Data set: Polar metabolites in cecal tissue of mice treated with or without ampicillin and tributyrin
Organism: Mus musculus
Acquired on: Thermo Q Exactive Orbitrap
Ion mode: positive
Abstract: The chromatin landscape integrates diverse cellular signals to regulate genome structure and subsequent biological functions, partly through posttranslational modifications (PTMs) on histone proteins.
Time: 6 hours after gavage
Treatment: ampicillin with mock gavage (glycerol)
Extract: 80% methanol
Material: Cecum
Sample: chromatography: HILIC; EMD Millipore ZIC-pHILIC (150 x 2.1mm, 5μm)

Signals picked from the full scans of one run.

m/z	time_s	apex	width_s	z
703.545	141	1.2e6	18	-
716.556	141	1.2e6	34	-
738.506	141	8.4e5	20	1
842.661	141	6.4e5	34	-
732.553	142	3.3e7	25	1
730.537	142	8.2e6	23	1
742.537	142	2.7e6	27	-
747.572	142	2.6e6	29	1
718.573	142	2.0e6	27	-
718.537	142	2.0e6	27	-
716.521	142	1.9e6	23	1
704.522	142	1.9e6	21	-
729.561	142	9.7e5	25	-
228.196	144	8.8e6	14	1
706.537	144	3.2e6	23	1
790.621	144	2.5e6	32	1
702.541	144	2.3e6	30	-
748.611	144	7.0e5	28	-
696.436	146	1.0e6	11	-
719.542	146	9.1e5	23	1
705.525	146	8.2e5	21	-
700.527	146	8.1e5	34	-
214.180	148	2.1e6	14	1
608.385	148	1.9e6	14	1
652.411	148	1.5e6	14	-
564.359	150	2.5e6	14	1
200.164	151	8.0e5	16	1
520.332	151	3.9e6	13	1
627.534	151	2.0e6	20	1
599.503	151	1.1e6	16	1
625.518	151	8.8e5	18	-
601.519	151	8.3e5	16	1
216.196	153	1.1e6	13	1
193.143	153	8.2e5	11	1
476.306	153	4.8e6	13	1
811.665	153	3.8e6	22	-
812.544	153	1.8e6	20	1
836.543	153	1.7e6	22	1
575.503	153	1.4e6	18	-
676.454	153	6.4e5	14	-
432.280	155	1.1e6	13	1
603.534	155	1.1e6	22	1
789.547	155	7.6e5	20	-
852.558	155	7.3e5	16	1
636.423	155	7.2e5	18	1
809.648	155	7.0e5	18	-
577.519	155	6.5e5	18	1
388.254	157	2.2e6	11	1
790.559	157	2.6e6	18	1
650.438	157	2.1e6	20	1
757.620	157	7.5e5	18	-
344.228	158	3.3e6	11	1
813.682	159	2.9e6	38	-
812.671	159	1.9e6	22	-
788.545	159	1.5e6	29	-
172.133	160	1.2e6	18	1
701.558	160	4.1e6	18	1
729.590	160	1.9e6	20	1
731.605	160	1.9e6	31	1
300.202	162	5.3e6	9	1
272.131	162	2.0e6	9	1
283.175	162	1.7e6	9	1
276.139	162	7.8e5	9	1
703.574	162	4.0e7	23	1
689.558	162	1.0e6	20	1
441.202	164	2.3e6	13	1
675.543	164	1.4e6	18	1
456.405	166	6.8e5	14	-
530.287	166	6.3e5	11	1
239.149	167	1.7e7	9	1
256.175	167	1.1e7	9	1
132.102	167	1.9e6	7	1
452.373	168	3.3e6	11	1
454.389	168	2.8e6	13	1
450.358	168	1.2e6	9	1
192.159	169	1.6e7	9	1
426.358	169	4.0e6	9	1
428.374	169	2.7e6	11	1
230.248	169	1.2e6	7	1
448.342	169	6.3e6	9	1
446.326	169	1.7e6	9	1
578.418	169	7.2e5	11	-
195.123	171	5.3e7	7	1
400.342	171	1.0e7	7	1
212.149	171	6.3e6	7	1
372.311	171	3.8e6	9	1
424.342	171	2.7e6	9	1
114.091	171	2.7e6	9	1
398.327	171	1.8e6	7	1
133.086	171	1.4e6	9	1
370.295	171	1.3e6	9	1
200.145	171	1.0e6	9	1
496.340	171	2.9e8	9	1
524.371	171	1.6e8	9	1
522.355	171	3.4e7	9	1
520.340	171	3.3e7	9	1
502.292	171	1.8e7	9	1
480.308	171	1.2e7	9	1
544.340	171	7.9e6	7	1
526.293	171	6.8e6	7	1
510.355	171	6.5e6	9	1
466.329	171	5.8e6	9	1
494.324	171	4.8e6	9	1
500.277	171	3.9e6	9	1
478.293	171	3.8e6	9	1
438.298	171	3.7e6	7	1
480.344	171	3.2e6	9	1
568.339	171	3.1e6	9	1
464.314	171	2.7e6	9	1
542.324	171	2.0e6	9	1
552.402	171	1.8e6	11	1
546.356	171	1.8e6	9	1
580.433	171	1.7e6	16	1
508.376	171	1.6e6	9	1
721.584	171	1.5e6	18	-
530.324	171	1.4e6	7	1
538.387	171	1.3e6	11	1
550.387	171	1.3e6	9	1
444.368	171	1.2e6	9	1
548.371	171	1.1e6	7	1
442.353	171	1.1e6	7	1
440.337	171	7.8e5	7	-
506.360	171	7.4e5	7	1
508.340	171	7.1e5	9	1
151.097	173	2.0e7	7	1
168.123	173	5.4e6	7	1
89.060	173	1.9e6	9	1
350.117	173	1.9e6	7	1
244.191	173	1.7e6	7	1
198.053	173	1.5e6	11	-
239.139	173	1.3e6	9	1
181.026	173	1.3e6	11	1
330.264	173	1.1e6	7	1
344.280	173	9.8e5	7	1
130.086	173	8.9e5	11	1
226.180	173	8.3e5	7	1
258.243	173	7.2e5	7	1
482.324	173	1.2e7	9	1
454.293	173	5.1e6	7	1
482.360	173	3.4e6	9	1
468.309	173	2.9e6	9	1
540.366	173	1.9e6	7	1
526.313	173	1.9e6	9	1
556.297	173	1.7e6	9	1
563.265	173	1.4e6	7	1
512.335	173	1.4e6	7	1
518.323	173	1.3e6	9	1
719.570	173	1.0e6	20	1
494.361	173	1.0e6	11	1
533.325	173	1.0e6	7	-
440.314	173	9.9e5	7	-
452.277	173	9.4e5	7	-
510.392	173	8.1e5	11	1
468.345	173	7.8e5	9	1
797.467	173	7.6e5	7	1
583.325	173	6.5e5	7	-
260.186	174	9.6e5	7	1
202.180	174	6.4e5	11	-
608.464	175	1.4e6	22	-
566.454	175	6.3e5	14	1
397.415	176	2.8e6	13	1
814.686	177	1.3e6	40	1
171.113	180	1.9e6	26	1
194.085	180	7.2e5	33	-
104.070	182	3.3e6	35	1
212.095	182	2.7e6	31	1
134.081	182	6.4e5	28	1
167.093	213	1.7e6	80	-
271.060	221	1.6e6	17	1
627.534	249	3.4e6	33	1
625.519	252	1.0e6	33	1
599.503	254	1.2e6	33	1
601.519	256	7.3e5	37	-
255.065	258	2.3e6	18	1
603.534	260	1.3e6	39	1
575.503	265	1.5e6	37	1
852.559	265	7.5e5	33	1
836.542	267	1.8e6	37	1
577.519	267	7.2e5	37	1
838.556	273	8.3e5	37	1
104.107	285	1.2e6	221	1
86.096	285	1.1e6	228	1
202.180	285	8.5e5	20	1
568.339	287	7.7e5	13	1
546.355	287	7.1e5	11	1
400.342	289	2.3e6	11	1
236.095	289	6.8e5	9	1
524.371	289	4.7e7	13	1
522.355	289	1.1e7	11	1
510.355	289	2.5e6	9	1
544.339	289	2.3e6	11	1
480.344	289	1.1e6	13	1
542.324	289	6.7e5	11	1
123.055	291	3.6e7	9	1
350.117	291	3.2e6	9	1
244.191	291	2.1e6	7	1
218.085	291	1.7e6	9	1
372.311	291	1.6e6	7	1
226.180	291	1.2e6	7	1
222.092	291	6.6e5	9	1
496.339	291	1.3e8	11	1
520.340	291	1.3e7	9	1
502.292	291	1.2e7	9	1
526.293	291	4.4e6	9	1
494.324	291	2.9e6	9	1
500.277	291	2.8e6	9	1
482.360	291	1.9e6	9	1
530.324	291	9.6e5	9	1
528.310	291	8.8e5	9	1
508.376	291	6.7e5	11	1
442.352	291	6.3e5	9	1
241.204	293	3.8e6	13	2
69.045	293	1.5e6	7	-
258.243	293	6.6e5	9	1
482.324	293	1.0e7	11	1
480.308	293	9.9e6	9	1
454.293	293	5.7e6	9	1
466.329	293	4.9e6	9	1
438.298	293	3.2e6	7	1
478.293	293	3.0e6	9	1
464.313	293	2.1e6	9	1
468.309	293	2.1e6	9	1
540.366	293	1.3e6	7	1
512.335	293	1.1e6	9	1
440.314	293	8.9e5	9	1
452.277	293	8.0e5	7	1
481.400	293	7.0e5	9	1
494.361	293	6.9e5	13	1
153.066	294	5.2e6	13	1
118.086	294	3.3e6	11	1
330.264	294	8.6e5	9	1
788.543	295	2.2e6	14	1
812.543	295	1.9e6	14	1
468.346	295	8.1e5	11	1
298.097	296	3.3e6	7	1
790.558	296	4.3e6	16	1
563.265	296	9.4e5	18	1
134.081	307	1.7e6	15	1
150.112	317	2.8e6	22	1
350.117	331	2.1e6	20	1
351.017	331	9.8e5	11	1
526.314	337	7.1e5	30	1
192.069	348	1.4e6	21	-
533.325	349	9.3e5	19	1
335.022	350	6.6e5	15	1
113.034	360	9.4e5	15	1
218.084	360	7.4e5	30	1
122.027	361	1.2e6	23	1
239.139	365	1.2e6	167	1
100.076	365	6.5e5	89	-
260.186	367	8.2e5	17	1
241.203	369	5.8e6	15	2
150.112	371	5.0e7	10	1
246.170	402	1.9e6	21	1
151.061	408	9.4e5	18	1
170.117	414	1.6e6	41	-
188.128	414	9.8e5	41	1
160.133	414	8.8e5	19	1
115.086	419	1.9e6	18	1
61.040	421	7.4e5	115	-
136.062	435	4.7e6	17	1
268.104	437	2.8e7	17	1
479.192	437	6.9e5	17	1
232.154	439	5.4e6	15	1
210.133	439	3.0e6	17	1
88.076	439	2.7e6	264	1
489.213	439	3.5e6	17	1
114.066	448	1.0e8	15	1
139.050	448	4.8e6	21	1
227.125	448	4.0e6	11	1
121.039	448	1.6e6	21	1
115.063	448	1.1e6	15	1
335.174	452	6.2e6	15	1
519.113	460	3.7e6	15	1
443.224	462	3.7e7	13	1
222.116	463	8.5e7	17	1
146.117	463	6.7e5	20	1
664.332	464	1.1e7	13	1
194.084	465	8.5e5	128	1
686.314	467	2.5e6	20	1
465.206	467	8.1e5	22	-
153.139	469	7.6e5	17	1
325.179	471	1.2e6	26	1
158.117	473	2.9e6	19	1
166.072	473	1.4e6	13	1
130.159	478	3.1e6	21	1
209.102	478	7.0e5	21	-
61.040	484	2.9e7	23	1
121.072	484	1.2e6	21	1
218.139	488	6.6e6	17	1
229.155	494	1.8e6	21	1
166.123	500	1.8e6	17	1
175.002	501	4.5e6	21	1
137.046	503	1.4e8	17	1
159.028	503	4.2e6	21	1
273.084	503	2.4e6	15	1
240.109	503	2.4e6	21	1
138.043	503	2.0e6	17	1
295.066	503	1.3e6	15	1
298.114	511	7.4e5	15	1
503.118	511	3.2e6	17	1
144.102	513	8.9e6	17	1
76.076	517	1.7e6	19	1
140.071	523	6.6e5	17	1
461.108	525	6.9e5	17	1
239.139	528	9.7e5	165	-
112.050	530	4.2e6	15	1
228.098	530	8.9e5	15	1
171.113	534	3.3e6	199	-
184.064	534	1.7e6	17	1
86.060	534	1.1e6	100	-
127.072	536	1.1e6	17	-
134.027	538	8.5e5	19	1
262.165	542	7.8e5	27	1
194.084	544	1.6e6	105	1
162.112	546	1.2e6	17	-
166.086	548	4.1e7	17	1
176.113	548	1.1e7	15	-
120.081	548	7.4e6	17	1
129.104	548	1.7e6	10	-
250.051	548	1.1e6	42	1
234.077	548	9.3e5	48	-
58.065	549	2.3e6	10	-
85.028	549	2.0e6	10	-
59.073	549	8.3e5	6	-
175.110	551	1.1e6	15	-
72.980	551	8.1e5	11	-
204.123	553	2.5e8	17	1
118.086	553	2.5e8	17	1
72.979	553	1.2e6	27	-
85.028	555	2.1e6	10	-
120.090	557	1.0e6	17	-
119.083	557	9.5e5	17	-
90.055	557	7.6e5	201	-
146.117	559	2.0e7	15	1
87.044	559	7.9e5	17	-
152.107	559	7.9e5	15	-
87.100	561	1.0e6	8	-
220.118	565	5.5e6	21	-
132.102	567	8.9e7	17	1
86.096	567	2.2e7	17	-
139.119	567	1.1e7	17	-
92.110	567	2.5e6	15	-
130.086	567	1.4e6	31	-
202.118	567	7.3e5	19	-
173.128	567	6.7e5	15	-
90.091	569	1.3e6	23	-
493.281	571	1.3e6	29	1
613.282	571	1.0e6	21	1
122.096	576	1.4e7	11	1
190.107	576	1.6e6	165	-
291.070	576	1.2e6	21	-
102.128	576	1.1e6	25	-
537.169	577	1.1e6	13	1
137.046	578	2.9e7	17	1
269.088	578	1.1e7	17	1
165.076	578	8.1e5	17	1
144.618	578	7.3e5	17	-
559.151	578	1.5e6	15	1
575.124	578	6.7e5	17	1
248.149	584	2.8e6	17	1
307.044	584	1.6e6	23	1
132.102	591	6.8e7	17	1
86.096	591	2.1e7	17	1
139.119	591	1.4e7	17	1
138.055	591	7.4e6	21	1
92.110	591	3.7e6	17	-
194.102	593	1.7e6	19	1
167.093	593	8.9e5	10	-
116.070	601	7.3e5	25	1
204.087	601	7.3e5	54	-
162.076	603	8.2e6	17	1
173.128	609	9.0e5	31	-
113.107	611	7.6e5	10	1
114.055	611	6.4e5	23	1
123.055	612	7.6e5	123	-
129.138	616	9.6e5	36	1
487.178	617	1.4e6	11	1
148.097	618	4.2e6	19	1
112.050	618	3.5e6	19	1
244.093	618	3.3e6	19	1
88.112	618	2.5e6	17	1
294.154	622	1.3e6	31	1
162.112	622	7.9e5	29	1
178.134	624	1.7e6	15	1
104.107	624	7.4e5	11	-
144.982	624	6.3e5	136	-
108.081	626	3.3e6	11	1
86.060	626	1.2e6	67	-
213.098	626	1.2e6	125	-
214.091	626	7.0e5	138	-
189.123	628	2.8e6	17	1
166.107	630	1.5e6	19	-
150.058	632	4.9e7	19	1
104.070	632	1.4e7	163	1
156.072	632	1.1e7	17	-
133.032	632	6.2e6	19	1
104.053	632	5.1e6	19	1
109.063	632	9.6e5	17	-
190.012	632	9.2e5	15	-
